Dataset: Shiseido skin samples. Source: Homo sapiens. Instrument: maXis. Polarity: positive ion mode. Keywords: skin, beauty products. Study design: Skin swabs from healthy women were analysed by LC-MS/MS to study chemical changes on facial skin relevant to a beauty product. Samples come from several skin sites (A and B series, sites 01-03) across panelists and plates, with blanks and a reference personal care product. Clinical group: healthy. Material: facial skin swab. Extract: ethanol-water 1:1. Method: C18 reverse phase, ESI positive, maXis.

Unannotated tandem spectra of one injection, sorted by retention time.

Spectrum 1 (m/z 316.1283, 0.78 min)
308.8784 = 11
300.1750 = 16
299.8048 = 17
296.9124 = 10
287.0360 = 13
263.0951 = 5
229.2769 = 5
228.1250 = 100
226.1413 = 8
224.1422 = 3
157.0795 = 10
141.0879 = 15
123.0847 = 14
95.0838 = 26
88.0412 = 11

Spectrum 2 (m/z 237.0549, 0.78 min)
220.0596 = 58
219.0517 = 100
209.0726 = 27
207.0444 = 10
191.0573 = 23
176.7991 = 8
173.0510 = 63
151.0253 = 38
133.0177 = 55

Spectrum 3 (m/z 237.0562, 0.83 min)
219.0524 = 100
214.9281 = 6
209.0672 = 13
206.0128 = 4
195.0741 = 6
191.0555 = 29
173.9912 = 7
170.0486 = 10
151.0269 = 19

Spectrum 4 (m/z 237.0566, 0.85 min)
220.0620 = 20
219.0556 = 100
214.9337 = 23
209.0737 = 47
191.2297 = 6
191.0570 = 52
173.0461 = 17
171.0311 = 27
151.0250 = 20
149.0064 = 22
116.8898 = 10
115.0054 = 22

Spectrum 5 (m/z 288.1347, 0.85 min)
272.1566 = 15
269.1191 = 21
259.0428 = 12
243.1431 = 16
242.1367 = 43
234.9664 = 15
228.1234 = 100
227.9641 = 21
158.0798 = 21
157.0822 = 23
102.0532 = 26

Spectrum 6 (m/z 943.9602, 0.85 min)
911.3853 = 72
909.6618 = 82
836.5432 = 100
817.8080 = 63
795.7071 = 82
774.6282 = 59
756.7823 = 29
726.4778 = 16
654.5259 = 26
601.8791 = 90
553.7564 = 26
340.9612 = 26

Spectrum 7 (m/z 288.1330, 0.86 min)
277.6957 = 24
274.0718 = 13
271.2110 = 16
255.1494 = 22
242.1400 = 64
241.0425 = 16
239.0172 = 18
229.1258 = 43
228.1236 = 100
163.0759 = 28
157.0826 = 30
153.8301 = 6
153.0624 = 23
141.0070 = 31
123.0747 = 34
95.0848 = 57

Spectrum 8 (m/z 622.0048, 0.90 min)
603.0317 = 51
540.0354 = 70
540.0059 = 100
494.0039 = 50
477.9889 = 99
475.9699 = 79
455.9903 = 52
439.8553 = 50
439.3345 = 70
413.9732 = 43
375.9743 = 40
327.9569 = 40
318.3357 = 54
309.9454 = 55
290.9315 = 51
289.9437 = 49
269.9352 = 55
250.9917 = 42
248.9151 = 39
246.9198 = 67
227.9234 = 66
186.0137 = 51

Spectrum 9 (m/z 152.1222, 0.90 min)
142.9798 = 8
136.1070 = 19
135.0998 = 100
124.9989 = 16
117.0902 = 21

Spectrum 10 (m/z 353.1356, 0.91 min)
351.1534 = 9
313.0495 = 7
307.1408 = 11
286.9686 = 12
282.9263 = 7
268.1820 = 13
255.0524 = 12
240.1954 = 9
238.0648 = 21
237.0630 = 100
235.0135 = 10
219.0448 = 11
209.0685 = 23
195.0513 = 17
191.0579 = 10
189.0369 = 11
178.9878 = 11
157.0868 = 20

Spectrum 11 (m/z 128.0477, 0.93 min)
114.0421 = 100
105.0353 = 33

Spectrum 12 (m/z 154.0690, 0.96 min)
133.0152 = 61
119.0014 = 48
117.0879 = 16
114.0422 = 73
105.0380 = 100

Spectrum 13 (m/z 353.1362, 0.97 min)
351.1345 = 6
331.9012 = 7
318.8776 = 7
308.1509 = 9
307.1432 = 52
307.1045 = 7
304.9326 = 7
291.9294 = 10
286.8949 = 6
273.0558 = 11
255.0875 = 6
238.0667 = 10
237.0627 = 100
219.0511 = 45
215.0167 = 7
209.0741 = 27
196.0379 = 7
192.0560 = 6
189.0468 = 7
178.9983 = 8
157.0806 = 12
116.9958 = 9

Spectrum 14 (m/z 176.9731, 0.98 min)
176.9699 = 77
167.0220 = 100
158.9622 = 88
158.0010 = 57
146.9636 = 26
140.9595 = 82
116.9743 = 40

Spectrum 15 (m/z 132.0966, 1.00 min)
121.0204 = 9
86.0938 = 100

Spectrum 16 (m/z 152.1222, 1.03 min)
135.1285 = 18
135.1024 = 74
133.0517 = 22
117.0918 = 100

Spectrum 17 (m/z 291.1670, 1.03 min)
260.8838 = 10
203.1384 = 6
198.9425 = 6
161.0576 = 8
158.0887 = 18
157.1088 = 12
157.0825 = 100
145.1040 = 6
101.0579 = 4

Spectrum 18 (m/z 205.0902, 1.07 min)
189.0731 = 10
188.0696 = 100
160.0733 = 4
159.0901 = 4
146.0587 = 25

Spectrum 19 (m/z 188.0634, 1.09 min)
178.0429 = 24
175.0034 = 15
170.0571 = 29
146.0582 = 100
144.0007 = 24
128.1022 = 27
117.0590 = 22

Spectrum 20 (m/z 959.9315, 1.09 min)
957.9855 = 56
868.0081 = 61
861.0110 = 22
860.9684 = 34
849.2836 = 86
840.1846 = 58
829.7618 = 11
827.6711 = 38
784.9240 = 11
756.8138 = 31
749.3842 = 16
748.1305 = 16
746.4819 = 27
608.7006 = 100
488.7383 = 88
377.8913 = 38
263.0251 = 41
224.7992 = 19
157.0841 = 29

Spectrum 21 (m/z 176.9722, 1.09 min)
159.9683 = 75
158.9706 = 99
153.0157 = 100

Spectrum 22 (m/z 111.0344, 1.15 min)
100.2469 = 8
99.5304 = 100
99.0113 = 26
98.5103 = 47
88.0213 = 19

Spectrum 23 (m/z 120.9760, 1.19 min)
102.9701 = 20
84.9596 = 100

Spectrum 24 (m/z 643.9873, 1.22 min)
590.7251 = 38
577.5267 = 64
554.6265 = 16
548.9632 = 59
519.8534 = 78
518.9999 = 16
492.7963 = 65
485.9828 = 47
482.1630 = 15
481.1757 = 14
479.5570 = 77
474.8495 = 60
399.2743 = 56
374.9370 = 100
336.3640 = 16
266.3155 = 18
139.1019 = 16

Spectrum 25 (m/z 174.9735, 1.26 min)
158.0006 = 82
156.9622 = 100
154.1701 = 14
106.9888 = 50
95.0786 = 50

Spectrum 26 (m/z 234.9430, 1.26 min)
217.0422 = 21
209.0283 = 55
205.0163 = 100
185.0274 = 89
148.9914 = 99

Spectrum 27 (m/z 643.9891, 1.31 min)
642.2376 = 57
604.0997 = 13
598.8063 = 31
596.8039 = 48
588.3401 = 76
572.7662 = 46
542.9030 = 59
541.7930 = 14
517.9261 = 100
489.8221 = 96
463.8994 = 85
413.3903 = 13
365.9292 = 51
262.7696 = 13

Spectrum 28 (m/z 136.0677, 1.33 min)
125.9750 = 100

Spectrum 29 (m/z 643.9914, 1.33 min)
626.8281 = 43
602.0752 = 50
579.9723 = 14
519.7924 = 29
505.3232 = 55
503.4116 = 100
490.7473 = 76
461.4151 = 55
439.8167 = 14
413.2990 = 9
410.3939 = 52
325.6740 = 14
316.8322 = 80
305.1465 = 14
291.1366 = 51
266.9578 = 30
207.1337 = 44

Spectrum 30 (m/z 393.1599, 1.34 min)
376.9068 = 62
375.3768 = 91
374.8553 = 50
362.1646 = 61
354.8784 = 80
347.0428 = 50
335.8567 = 56
311.8177 = 100
308.9039 = 56
260.1243 = 47
241.8705 = 65
234.0452 = 49
149.0257 = 86
143.1057 = 61

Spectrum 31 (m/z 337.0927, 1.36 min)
320.9296 = 79
319.2872 = 59
310.9133 = 100
308.9133 = 41
305.8713 = 69
292.9014 = 52
261.0376 = 85
210.1317 = 18
141.0894 = 75
137.0295 = 18

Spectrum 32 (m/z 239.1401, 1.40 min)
216.9657 = 27
199.2556 = 8
168.2158 = 57
163.0759 = 33
133.0837 = 100
89.0606 = 60

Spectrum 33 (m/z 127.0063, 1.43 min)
99.0016 = 100

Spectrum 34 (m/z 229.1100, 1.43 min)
215.0311 = 26
211.1180 = 52
185.0567 = 27
184.1189 = 41
183.1124 = 100
182.9798 = 29
173.0840 = 42
164.9690 = 49
118.0854 = 32

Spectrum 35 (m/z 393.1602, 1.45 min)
361.1536 = 83
359.0369 = 70
350.4319 = 100
334.1694 = 28
326.2184 = 65
320.8558 = 87
317.9366 = 80
298.9255 = 51
284.3193 = 14
279.0798 = 61
217.0885 = 73
115.1088 = 20
107.0293 = 66

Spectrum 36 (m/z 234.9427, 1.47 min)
219.0574 = 76
216.0564 = 64
211.0033 = 16
193.9873 = 100
170.9386 = 19

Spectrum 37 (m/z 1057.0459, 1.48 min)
945.0183 = 22
943.9890 = 100
922.0344 = 4
889.5770 = 6
794.7155 = 4
766.8644 = 6
677.9843 = 9
136.0728 = 16

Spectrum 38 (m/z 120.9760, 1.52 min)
104.0070 = 12
102.9695 = 56
84.9594 = 100

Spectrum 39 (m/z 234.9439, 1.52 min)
219.0505 = 35
215.9249 = 48
200.0420 = 63
198.0421 = 77
183.0182 = 100

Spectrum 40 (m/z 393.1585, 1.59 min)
391.1440 = 53
388.1445 = 58
376.8188 = 48
373.9097 = 39
358.8206 = 46
348.1932 = 34
344.9180 = 100
319.1438 = 39
313.1401 = 58
278.1030 = 69
253.1148 = 59
237.1217 = 81
231.8453 = 16
150.0750 = 16

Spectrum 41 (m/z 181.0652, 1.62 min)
163.0024 = 89
159.9655 = 100
159.9051 = 32
157.9762 = 65
125.0516 = 90
108.9571 = 54

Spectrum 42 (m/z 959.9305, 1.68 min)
957.9815 = 100
944.0106 = 48
940.9688 = 71
795.6965 = 55
786.8498 = 60
612.8631 = 16
598.7314 = 16
521.7224 = 15
498.4734 = 67
373.0798 = 26

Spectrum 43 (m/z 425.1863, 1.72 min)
409.2965 = 100
406.0615 = 36
405.2289 = 65
404.8920 = 51
401.2075 = 87
383.0929 = 54
378.0417 = 50
346.1282 = 45
339.9018 = 51
336.8888 = 94
334.9467 = 26
300.8579 = 90
292.8126 = 82
290.9015 = 61
273.8445 = 54
226.9014 = 73

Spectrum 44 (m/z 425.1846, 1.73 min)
417.9594 = 67
417.0013 = 78
414.8869 = 69
409.8536 = 60
408.8696 = 41
326.9115 = 44
322.8526 = 46
316.8584 = 13
316.6566 = 11
313.8679 = 47
291.2213 = 34
291.1516 = 44
291.0934 = 51
288.0801 = 52
272.8866 = 100

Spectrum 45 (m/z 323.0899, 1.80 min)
313.1862 = 3
306.1852 = 6
298.1093 = 4
297.1190 = 4
296.1625 = 4
295.1066 = 40
294.9358 = 4
282.9354 = 6
278.1033 = 16
277.0963 = 100
275.1081 = 6
272.8992 = 7
259.0811 = 5
252.0932 = 5
251.0817 = 31
242.9355 = 5
238.9715 = 5
233.0640 = 12
207.0536 = 15
189.0417 = 13
188.0655 = 4
145.0107 = 6

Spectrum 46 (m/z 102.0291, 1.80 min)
97.0286 = 52
89.9153 = 13
88.0212 = 100
84.9596 = 97

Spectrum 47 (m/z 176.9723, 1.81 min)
174.9832 = 51
159.9700 = 86
158.9565 = 62
158.0012 = 100
154.0865 = 45
149.0482 = 79
124.9990 = 60
117.9346 = 67
106.9896 = 73
106.9618 = 50

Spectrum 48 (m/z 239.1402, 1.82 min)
237.1469 = 3
223.1397 = 5
221.1358 = 8
219.0464 = 9
216.9682 = 8
195.1182 = 5
177.1099 = 59
163.0728 = 9
151.0945 = 35
134.0911 = 13
133.1096 = 6
133.0859 = 100
108.0733 = 7
107.0734 = 12
90.0762 = 12
89.0592 = 86

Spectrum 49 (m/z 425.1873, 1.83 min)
423.1959 = 83
397.3600 = 68
391.3853 = 100
386.8708 = 48
383.0615 = 59
375.8721 = 96
366.8392 = 69
349.2347 = 24
330.0073 = 76
308.9117 = 60
295.1247 = 67
281.9145 = 61
272.9996 = 68
265.0617 = 56
139.0354 = 65

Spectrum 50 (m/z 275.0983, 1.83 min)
258.2054 = 16
257.9591 = 46
254.8287 = 22
252.9549 = 57
234.9621 = 89
231.0871 = 86
198.9335 = 57
164.0643 = 17
156.0908 = 17
140.0655 = 55
120.0878 = 83
100.9940 = 100

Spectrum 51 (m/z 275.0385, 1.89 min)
252.9620 = 32
250.9756 = 58
250.9422 = 65
234.9522 = 53
232.9387 = 53
231.0583 = 100
227.0759 = 64
226.0708 = 39
205.0796 = 68
199.9316 = 32
195.1001 = 58
194.0792 = 53
167.0689 = 50

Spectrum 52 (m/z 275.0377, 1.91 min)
265.1333 = 16
265.0970 = 12
255.1000 = 13
233.0198 = 12
231.0874 = 11
230.9213 = 9
226.0737 = 66
216.0817 = 9
213.1046 = 9
195.0972 = 29
194.0833 = 100
193.0770 = 32
192.0725 = 11
166.0666 = 13
137.0556 = 18
110.0581 = 12

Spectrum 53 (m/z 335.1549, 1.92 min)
319.2793 = 100
319.1413 = 66
317.2920 = 88
243.0962 = 14
196.9161 = 62
154.0804 = 64

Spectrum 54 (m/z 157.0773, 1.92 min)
157.0808 = 100
95.0829 = 20
93.0456 = 24

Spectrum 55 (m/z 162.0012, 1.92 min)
145.9966 = 67
145.0688 = 45
143.9885 = 100
125.9848 = 76
120.9779 = 46
105.0334 = 31
84.9593 = 98

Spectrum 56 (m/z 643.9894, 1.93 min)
605.7057 = 15
597.1844 = 59
588.0133 = 58
586.8026 = 42
582.8233 = 71
578.2218 = 50
572.2581 = 23
568.8277 = 36
568.2888 = 78
553.7695 = 63
551.1111 = 41
545.1509 = 31
452.9138 = 87
388.1389 = 82
347.9069 = 100
305.0580 = 39
275.0512 = 67

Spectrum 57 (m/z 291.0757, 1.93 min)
272.9124 = 48
268.9735 = 62
249.0734 = 46
208.0710 = 46
206.1029 = 41
198.9292 = 69
183.0634 = 49
179.1071 = 60
174.1312 = 51
165.0560 = 46
163.0380 = 42
161.0585 = 17
149.8209 = 44
141.0440 = 60
140.0397 = 52
139.0382 = 100
132.8251 = 11
123.0436 = 51
102.0891 = 39

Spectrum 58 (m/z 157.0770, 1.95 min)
123.0785 = 29
102.9658 = 100
95.0889 = 41

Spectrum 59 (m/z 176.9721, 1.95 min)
159.9715 = 100
158.9704 = 32
156.0504 = 60
135.0655 = 60

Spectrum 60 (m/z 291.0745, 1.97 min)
289.1205 = 17
273.0822 = 56
207.0597 = 30
195.9177 = 24
189.0454 = 24
161.0572 = 21
147.0451 = 30
144.1001 = 23
139.0370 = 100
123.0425 = 53

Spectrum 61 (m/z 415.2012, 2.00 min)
406.8341 = 25
387.8780 = 17
384.1958 = 32
383.1967 = 41
370.8781 = 22
333.2437 = 20
329.1638 = 20
310.9539 = 23
275.0560 = 18
261.1260 = 28
239.1455 = 33
229.1041 = 17
228.0911 = 20
216.0959 = 50
215.0905 = 100
185.0793 = 51
174.0806 = 22
172.0710 = 25
171.0625 = 23
153.0497 = 31
134.0435 = 28
133.0845 = 24

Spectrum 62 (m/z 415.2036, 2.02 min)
389.8703 = 16
383.1971 = 68
380.8930 = 19
350.8718 = 17
346.1355 = 28
315.8971 = 16
301.1567 = 17
278.1252 = 21
277.1225 = 16
273.0686 = 21
259.1162 = 61
229.1066 = 31
219.0598 = 16
215.0892 = 100
205.0699 = 18
203.0210 = 21
185.0802 = 49
173.0827 = 20
171.0716 = 15
153.0622 = 23
134.0873 = 25
133.0817 = 20

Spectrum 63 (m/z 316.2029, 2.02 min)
298.2036 = 72
298.1458 = 56
297.1042 = 87
292.8192 = 60
275.0220 = 100
272.9090 = 77
261.0446 = 51
260.9241 = 75
248.1362 = 34
227.0887 = 78
216.1164 = 77
169.0524 = 60
116.0711 = 52
